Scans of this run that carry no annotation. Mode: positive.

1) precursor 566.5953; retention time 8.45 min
566.5989 : 100 | 59.0629 : 20 | 372.0574 : 11 | 549.5241 : 10 | 549.5606 : 7 | 476.2998 : 6 | 195.0347 : 6 | 371.0572 : 3 | 548.5530 : 3 | 295.2974 : 3 | 265.2790 : 2 | 311.2935 : 2 | 372.2712 : 2 | 309.3294 : 1 | 283.2687 : 1 | 116.9752 : 1 | 196.0536 : 1 | 531.5267 : 1 | 58.8970 : 1

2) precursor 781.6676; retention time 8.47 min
781.6662 : 100 | 598.4935 : 11 | 59.0625 : 7 | 746.6295 : 7 | 184.0727 : 5 | 764.5224 : 4 | 722.4718 : 3 | 721.5863 : 3 | 598.5457 : 2 | 722.5252 : 2 | 779.1148 : 2 | 721.5212 : 2 | 282.2827 : 2 | 306.2822 : 2 | 722.5077 : 1 | 576.5247 : 1 | 764.5987 : 1 | 721.5575 : 1 | 619.5172 : 1 | 587.5256 : 1 | 587.5632 : 1 | 509.4195 : 1 | 619.5312 : 1 | 597.4864 : 1 | 725.4870 : 1 | 361.2696 : 1 | 508.3990 : 1 | 242.0503 : 1 | 146.9831 : 1 | 195.0333 : 1 | 619.5527 : 1

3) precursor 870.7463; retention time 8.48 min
870.7379 : 100 | 812.6144 : 38 | 184.0719 : 10 | 812.6768 : 9 | 838.6840 : 8 | 794.6707 : 8 | 632.6237 : 7 | 837.6957 : 5 | 794.7075 : 5 | 676.6302 : 5 | 778.6028 : 3 | 810.6454 : 2 | 59.0620 : 2 | 810.5968 : 2 | 654.6161 : 2 | 834.7015 : 2 | 815.7039 : 2 | 632.6415 : 1 | 614.6215 : 1 | 834.6649 : 1 | 195.0381 : 1

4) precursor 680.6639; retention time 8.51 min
680.6662 : 100 | 59.0630 : 16 | 663.4540 : 11 | 604.6007 : 5 | 607.3895 : 3 | 551.3322 : 3 | 495.2622 : 2 | 264.2673 : 2 | 662.6416 : 1 | 622.6020 : 1 | 586.5922 : 1 | 439.2062 : 1 | 622.6231 : 1

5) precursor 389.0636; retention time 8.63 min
195.0360 : 100 | 116.9683 : 26 | 371.0529 : 21 | 389.0645 : 6 | 134.9780 : 4

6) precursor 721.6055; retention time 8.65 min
580.5374 : 100 | 59.0632 : 91 | 604.5880 : 21 | 579.5198 : 17 | 527.3660 : 15 | 184.0772 : 13 | 630.6029 : 10 | 451.2153 : 9 | 658.6257 : 9 | 622.6268 : 8 | 686.4976 : 7 | 663.5190 : 6 | 645.6458 : 6 | 324.2170 : 6 | 262.2604 : 5 | 60.0611 : 5 | 195.0302 : 5 | 74.1016 : 4 | 661.4793 : 4

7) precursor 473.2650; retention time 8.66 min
473.2647 : 100 | 195.0366 : 77 | 237.0792 : 53 | 279.0967 : 29 | 59.0622 : 18 | 116.9657 : 12

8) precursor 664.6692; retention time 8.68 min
664.6677 : 100 | 646.6385 : 26 | 59.0622 : 12 | 647.6680 : 7 | 647.5419 : 6 | 279.2882 : 6 | 629.5500 : 5 | 278.2827 : 4 | 629.5296 : 3 | 608.3995 : 3 | 496.2701 : 2 | 616.6334 : 2 | 280.2939 : 2 | 628.6472 : 2 | 552.3227 : 1 | 584.4599 : 1 | 584.4736 : 1 | 395.2684 : 1 | 495.2550 : 1 | 628.6220 : 1 | 606.6162 : 1 | 565.5337 : 1 | 264.2736 : 1

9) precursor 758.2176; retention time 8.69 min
758.2232 : 100 | 184.0725 : 35 | 281.0501 : 14 | 503.1102 : 14 | 429.0925 : 9 | 341.0179 : 5 | 355.0735 : 4 | 221.0860 : 4 | 415.0426 : 4 | 266.9958 : 2 | 415.0253 : 2 | 299.0482 : 2 | 147.0684 : 1 | 341.0069 : 1 | 207.0293 : 1 | 741.1946 : 1

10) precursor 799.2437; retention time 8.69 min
411.0472 : 100 | 217.0175 : 58 | 605.0768 : 35 | 799.2376 : 34 | 184.0733 : 13 | 587.0562 : 6 | 59.0635 : 4 | 781.0954 : 4 | 781.0682 : 3

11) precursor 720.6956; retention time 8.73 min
720.6955 : 100 | 579.5275 : 32 | 59.0627 : 9 | 184.0684 : 5 | 644.6369 : 2 | 644.6097 : 2 | 703.7027 : 2 | 703.4750 : 1

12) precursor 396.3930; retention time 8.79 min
149.0237 : 100 | 59.0632 : 96 | 396.3946 : 77 | 379.2532 : 43 | 101.0595 : 35 | 361.2090 : 31 | 379.2185 : 30 | 249.0706 : 23 | 187.0999 : 21 | 325.2273 : 12 | 57.0715 : 12 | 113.1374 : 9 | 149.9024 : 8 | 55.0569 : 8 | 121.0269 : 8 | 119.0745 : 6 | 71.0870 : 4 | 379.2989 : 3

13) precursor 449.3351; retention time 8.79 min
59.0629 : 100 | 449.3338 : 97 | 195.0347 : 31 | 255.0894 : 30 | 432.2870 : 21 | 197.0415 : 7 | 196.0482 : 7 | 410.3407 : 7 | 387.1132 : 7 | 255.1914 : 5

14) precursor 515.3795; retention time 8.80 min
515.3831 : 100 | 454.9762 : 24 | 195.0342 : 15 | 59.0632 : 13 | 237.0822 : 11 | 321.2606 : 10 | 457.1118 : 4 | 455.2098 : 4 | 352.8737 : 2 | 498.4590 : 2

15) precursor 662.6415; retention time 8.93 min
662.6329 : 100 | 644.6293 : 75 | 264.2671 : 31 | 626.6166 : 24 | 262.2525 : 20 | 644.6608 : 13 | 262.2677 : 6 | 278.2840 : 4 | 252.2684 : 3 | 59.0646 : 3

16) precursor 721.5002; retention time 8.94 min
721.5009 : 100 | 580.5432 : 9 | 658.6476 : 9 | 59.0638 : 5 | 195.0332 : 3 | 676.6670 : 3 | 184.0702 : 2 | 703.4756 : 2 | 686.5949 : 2 | 686.6726 : 2 | 579.5273 : 2 | 292.2965 : 2 | 326.2298 : 1 | 658.6902 : 1 | 640.6397 : 1 | 252.2877 : 1 | 562.4755 : 1

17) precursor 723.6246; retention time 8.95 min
706.5011 : 100 | 723.6199 : 100 | 580.3643 : 17 | 59.0632 : 16 | 264.2689 : 7 | 335.2199 : 6 | 705.4834 : 6 | 369.3499 : 5 | 688.5045 : 4 | 425.3761 : 3 | 663.5311 : 3 | 663.4329 : 3 | 529.2518 : 3

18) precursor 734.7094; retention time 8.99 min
734.7075 : 100 | 437.3614 : 46 | 463.3738 : 24 | 601.5212 : 19 | 573.4840 : 16 | 184.0721 : 13 | 435.3448 : 13 | 545.4511 : 10 | 59.0629 : 9 | 489.3965 : 8 | 717.6031 : 6 | 519.4465 : 6 | 517.4241 : 6 | 491.4067 : 5 | 263.2417 : 5 | 635.6325 : 5 | 674.5964 : 5 | 658.6397 : 5 | 547.4686 : 4 | 195.0356 : 3 | 356.9643 : 3 | 439.3681 : 3 | 519.4176 : 2 | 672.6111 : 2 | 717.6288 : 2 | 465.3972 : 2 | 461.3627 : 2 | 418.3443 : 2 | 411.3477 : 2 | 609.2720 : 2 | 313.2627 : 1 | 439.3848 : 1

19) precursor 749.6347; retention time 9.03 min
749.6382 : 100 | 632.6294 : 69 | 650.6396 : 18 | 264.2689 : 15 | 709.3722 : 15 | 59.0637 : 8 | 614.6232 : 6 | 433.3549 : 3 | 671.5906 : 2 | 282.2787 : 2

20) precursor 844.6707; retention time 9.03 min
844.6779 : 100 | 195.0360 : 46 | 786.5984 : 29 | 184.0734 : 11 | 632.6306 : 4 | 116.9684 : 3

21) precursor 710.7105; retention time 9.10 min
710.7092 : 100 | 59.0637 : 12 | 647.6554 : 10 | 665.6657 : 3 | 647.4600 : 2 | 278.2846 : 1 | 634.6372 : 1 | 652.6493 : 1 | 675.6088 : 1 | 692.6563 : 1 | 279.2872 : 1 | 675.4478 : 1 | 652.6691 : 1 | 467.4032 : 1 | 629.6287 : 1 | 551.4886 : 1 | 669.2397 : 1 | 674.6108 : 1 | 441.2883 : 1 | 264.2647 : 1

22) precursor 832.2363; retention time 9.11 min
832.2366 : 100 | 355.0699 : 25 | 184.0738 : 10 | 281.0513 : 8 | 649.5162 : 6 | 221.0817 : 4 | 772.6053 : 4 | 341.0223 : 4 | 601.5081 : 4 | 415.0334 : 3 | 429.0786 : 3 | 503.1002 : 3 | 429.0986 : 2 | 600.5012 : 2 | 266.9947 : 2 | 195.0364 : 2 | 773.5013 : 2 | 599.4977 : 2 | 577.1227 : 1 | 627.5366 : 1 | 603.5132 : 1 | 575.4972 : 1 | 400.9966 : 1 | 577.1506 : 1 | 814.6666 : 1 | 489.0331 : 1 | 503.1224 : 1 | 773.5235 : 1 | 521.4370 : 1

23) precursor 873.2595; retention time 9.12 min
873.2631 : 100 | 184.0734 : 26 | 815.6789 : 15 | 815.7130 : 14 | 195.0372 : 11 | 59.0627 : 4 | 575.4803 : 4 | 782.5659 : 3 | 758.5786 : 3 | 679.3625 : 3 | 614.4822 : 3 | 854.6566 : 3 | 838.6536 : 3 | 814.6042 : 3 | 814.6686 : 3 | 755.7107 : 2 | 411.0443 : 2 | 786.6011 : 1 | 237.0837 : 1 | 104.1078 : 1 | 59.0722 : 1 | 86.1022 : 1

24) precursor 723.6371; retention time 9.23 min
723.6368 : 100 | 59.0634 : 15 | 706.5028 : 12 | 564.5098 : 7 | 660.6649 : 5 | 705.6984 : 4 | 335.2199 : 4 | 580.3726 : 4 | 647.6413 : 4 | 678.6800 : 3 | 688.6597 : 2 | 680.6094 : 2 | 663.4530 : 2 | 370.3543 : 2 | 578.5247 : 2 | 383.3335 : 2 | 688.4706 : 2 | 550.4965 : 2 | 705.7232 : 2 | 195.0333 : 2 | 424.3414 : 2 | 687.6887 : 2 | 529.2388 : 2 | 688.4939 : 1 | 665.6782 : 1 | 564.4905 : 1 | 521.4563 : 1 | 450.3821 : 1 | 480.4104 : 1 | 688.7105 : 1 | 608.5475 : 1 | 608.5652 : 1 | 495.2777 : 1 | 688.6177 : 1 | 664.4470 : 1 | 454.2226 : 1

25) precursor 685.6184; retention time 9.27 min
640.6257 : 100 | 685.6132 : 75 | 360.3525 : 48 | 384.3198 : 12 | 580.5351 : 12 | 650.5853 : 11 | 468.4057 : 11 | 411.3459 : 7 | 300.2990 : 7 | 383.3182 : 7 | 412.3548 : 6 | 638.5982 : 6 | 552.5104 : 5 | 440.3731 : 5 | 412.3349 : 4 | 439.3818 : 4 | 359.3361 : 4 | 467.4146 : 3 | 281.2822 : 3

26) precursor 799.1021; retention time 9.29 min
411.0468 : 100 | 217.0172 : 52 | 605.0718 : 32 | 780.7089 : 11 | 587.0443 : 4 | 780.7482 : 4 | 502.4904 : 3

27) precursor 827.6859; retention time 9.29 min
827.6851 : 100 | 767.5856 : 10 | 184.0723 : 10 | 769.5946 : 8 | 810.6692 : 4 | 810.6491 : 3 | 769.6402 : 3 | 554.4296 : 2 | 537.4737 : 2 | 505.3158 : 2 | 59.0635 : 2 | 681.6301 : 2 | 207.0257 : 1 | 195.0329 : 1 | 487.2820 : 1

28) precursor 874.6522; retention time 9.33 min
874.6522 : 100 | 680.6210 : 98 | 217.0184 : 43

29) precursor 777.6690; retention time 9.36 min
777.6682 : 100 | 59.0633 : 12 | 660.6649 : 6 | 717.5466 : 2 | 759.7270 : 2 | 678.6638 : 2 | 775.1402 : 2 | 709.3738 : 1 | 641.6354 : 1 | 775.1732 : 1 | 760.5424 : 1 | 195.0367 : 1 | 578.5148 : 1 | 695.5862 : 1 | 759.6144 : 1 | 741.6307 : 1 | 717.5948 : 1 | 264.2646 : 1 | 292.3011 : 1 | 735.6155 : 1 | 681.6238 : 1 | 478.3471 : 1 | 759.6345 : 1 | 696.6060 : 1 | 552.4931 : 1 | 717.5723 : 1 | 436.2638 : 1

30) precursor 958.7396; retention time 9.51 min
958.7485 : 100 | 647.5013 : 48 | 649.5192 : 16 | 941.7220 : 13 | 623.5007 : 4 | 613.4761 : 4 | 637.4806 : 3 | 337.2742 : 2 | 645.4937 : 2

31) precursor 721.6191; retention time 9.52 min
721.6146 : 100 | 580.5427 : 20 | 59.0626 : 14 | 184.0730 : 8 | 439.3880 : 1

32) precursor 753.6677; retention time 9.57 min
753.6648 : 100 | 694.4993 : 11 | 59.0627 : 8 | 453.3589 : 4 | 481.4125 : 3 | 744.9508 : 2 | 612.5428 : 2 | 510.4533 : 1 | 438.3623 : 1

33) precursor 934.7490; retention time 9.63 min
934.7417 : 100 | 623.4986 : 51 | 625.5178 : 19 | 917.7102 : 11 | 613.4788 : 7 | 339.2857 : 2 | 621.4819 : 2 | 337.2770 : 2 | 599.5200 : 2 | 647.5001 : 2 | 917.7615 : 2 | 876.6699 : 2

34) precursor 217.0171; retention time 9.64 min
217.0199 : 100 | 155.0680 : 13 | 173.0820 : 7 | 175.9865 : 7 | 98.9773 : 6 | 115.9597 : 4 | 158.0121 : 3 | 111.0444 : 3 | 157.9750 : 3 | 83.0488 : 3 | 133.9749 : 3 | 55.0570 : 3 | 157.0170 : 2 | 199.0993 : 2 | 101.0609 : 1 | 199.1275 : 1 | 137.0622 : 1 | 55.0840 : 1 | 71.9516 : 1

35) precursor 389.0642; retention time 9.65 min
195.0357 : 100 | 116.9683 : 29 | 371.0528 : 19 | 389.0641 : 7 | 134.9784 : 4

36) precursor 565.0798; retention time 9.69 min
371.0543 : 100 | 195.0364 : 30 | 329.0067 : 18 | 565.0798 : 8 | 311.0049 : 4

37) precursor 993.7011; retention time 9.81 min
195.0356 : 100 | 648.5043 : 29 | 647.5007 : 16 | 976.7286 : 6 | 116.9681 : 5

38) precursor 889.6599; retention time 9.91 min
889.6636 : 100 | 602.5173 : 23 | 601.5142 : 11 | 576.5054 : 4 | 873.6954 : 3 | 604.5314 : 3 | 575.5027 : 3 | 872.7283 : 2 | 603.5325 : 1 | 577.5054 : 1 | 590.4950 : 1 | 578.5197 : 1 | 574.4844 : 1 | 886.8423 : 1

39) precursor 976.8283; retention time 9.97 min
976.8258 : 100 | 782.5691 : 13 | 100.1131 : 6 | 782.6042 : 2 | 662.4775 : 2 | 959.8656 : 1 | 916.6663 : 1 | 600.5014 : 1 | 610.4520 : 1 | 602.5209 : 1 | 326.2029 : 1 | 597.4855 : 1 | 661.4631 : 1 | 184.0772 : 1 | 609.4659 : 1 | 959.7573 : 1 | 825.6710 : 1 | 573.4836 : 1

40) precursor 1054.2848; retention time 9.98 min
1054.2903 : 100 | 355.0708 : 19 | 429.0887 : 14 | 253.0894 : 14 | 503.0969 : 5 | 281.0513 : 5 | 503.1189 : 3 | 221.0864 : 3 | 415.0298 : 3 | 850.6743 : 2 | 819.7427 : 2 | 195.0412 : 2 | 207.0314 : 2 | 1037.2524 : 2 | 577.1411 : 2 | 577.1157 : 1 | 341.0080 : 1 | 295.1028 : 1 | 254.0988 : 1 | 217.0287 : 1

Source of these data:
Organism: Homo sapiens
Run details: method: positive mode; clinical group: stopped therapy within 6 months due to arthralgia; treatment: aromatase inhibitor therapy; time: 3 months; material: serum
Study: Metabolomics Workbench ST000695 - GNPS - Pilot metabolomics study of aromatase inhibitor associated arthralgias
